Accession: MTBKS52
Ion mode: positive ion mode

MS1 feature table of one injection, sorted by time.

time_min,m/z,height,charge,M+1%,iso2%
17.71,780.738,1.2e1,-,-,-
17.72,469.933,4.1e1,-,-,-
17.72,631.612,4.1e1,-,-,-
17.72,642.599,3.3e1,-,-,-
17.72,670.620,3.0e1,-,-,-
17.72,665.682,2.7e1,-,-,-
17.72,717.697,2.6e1,-,-,-
17.72,413.272,2.1e1,-,-,-
17.72,773.804,1.4e1,-,-,-
17.72,722.727,2.8e1,-,-,-
17.72,970.709,1.1e1,-,-,-
17.72,250.184,1.0e1,-,-,-
17.73,623.634,4.1e1,-,-,-
17.73,655.608,3.1e1,-,-,-
17.73,507.475,2.0e1,-,-,-
17.73,490.440,1.3e1,-,-,-
17.73,527.554,1.3e1,-,-,-
17.74,609.619,4.6e1,-,-,-
17.74,633.610,4.5e1,-,-,-
17.74,538.538,4.4e1,-,-,-
17.74,577.549,3.8e1,-,-,-
17.74,599.536,3.4e1,-,-,-
17.74,628.595,3.1e1,-,-,-
17.74,627.575,2.4e1,-,-,-
17.74,544.496,1.6e1,-,-,-
17.75,575.541,3.7e1,-,-,-
17.75,512.527,3.5e1,-,-,-
17.75,629.567,3.4e1,-,-,-
17.75,524.522,3.2e1,-,-,-
17.75,571.500,2.4e1,-,-,-
17.76,621.629,4.6e1,-,-,-
17.76,587.523,3.4e1,-,-,-
17.76,563.544,3.3e1,-,-,-
17.76,534.507,2.8e1,-,-,-
17.76,694.747,1.9e1,-,-,-
17.76,711.686,1.6e1,-,-,-
17.76,393.313,1.0e1,-,-,-
17.77,616.595,4.5e1,-,-,-
17.77,635.641,4.4e1,-,-,-
17.77,511.508,2.3e1,-,-,-
17.77,705.860,1.3e1,-,-,-
17.77,909.805,1.0e1,-,-,-
17.77,588.546,3.8e1,-,-,-
17.77,510.504,3.7e1,-,-,-
17.77,273.180,3.6e1,-,-,-
17.77,691.686,3.5e1,-,-,-
17.77,549.515,3.1e1,-,-,-
17.78,562.538,4.2e1,-,-,-
17.78,565.546,4.1e1,-,-,-
17.78,659.629,3.2e1,-,-,-
17.78,145.993,2.2e1,-,-,-
17.78,507.466,1.8e1,-,-,-
17.79,677.655,3.5e1,-,-,-
17.79,498.503,2.0e1,-,-,-
17.80,527.858,4.2e1,-,-,-
17.82,103.510,4.4e1,-,-,-
17.83,240.899,4.1e1,-,-,-
17.83,124.961,3.0e1,-,-,-
17.83,195.998,2.6e1,-,-,-
17.86,108.967,2.1e1,-,-,-
17.86,131.979,1.5e1,-,-,-
17.86,130.013,1.3e1,-,-,-
17.88,286.887,2.1e1,-,-,-
17.88,459.745,1.8e1,-,-,-
17.88,368.843,1.2e1,-,-,-
17.89,133.933,3.6e1,-,-,-
17.89,293.867,3.4e1,-,-,-
17.89,525.709,1.0e1,-,-,-
17.89,151.988,9.6e0,-,-,-
17.89,109.974,9.0e0,-,-,-
17.90,171.997,4.4e1,-,-,-
17.90,137.991,2.8e1,-,-,-
17.90,145.937,2.6e1,-,-,-
17.90,398.769,1.8e1,-,-,-
17.91,126.968,2.7e1,-,-,-
17.91,362.792,1.3e1,-,-,-
17.92,420.796,3.8e1,-,-,-
17.92,321.919,1.0e1,-,-,-
17.92,253.843,9.9e0,-,-,-
17.93,174.961,2.1e1,-,-,-
17.94,155.998,4.4e1,-,-,-
17.94,183.994,3.5e1,-,-,-
17.94,144.991,3.0e1,-,-,-
17.95,256.896,4.0e1,-,-,-
17.95,110.524,3.8e1,-,-,-
17.95,109.025,2.0e1,-,-,-
17.95,117.937,1.7e1,-,-,-
17.95,187.966,1.1e1,-,-,-
17.96,300.907,3.7e1,-,-,-
17.96,146.983,2.3e1,-,-,-
17.96,176.983,1.7e1,-,-,-
17.96,127.465,1.5e1,-,-,-
17.97,127.976,1.6e1,-,-,-
17.98,480.730,4.2e1,-,-,-
17.98,224.000,2.1e1,-,-,-
17.98,318.950,1.0e1,-,-,-
17.98,113.016,7.2e0,-,-,-
17.99,260.883,3.2e1,-,-,-
17.99,139.004,2.6e1,-,-,-
17.99,148.474,1.3e1,-,-,-
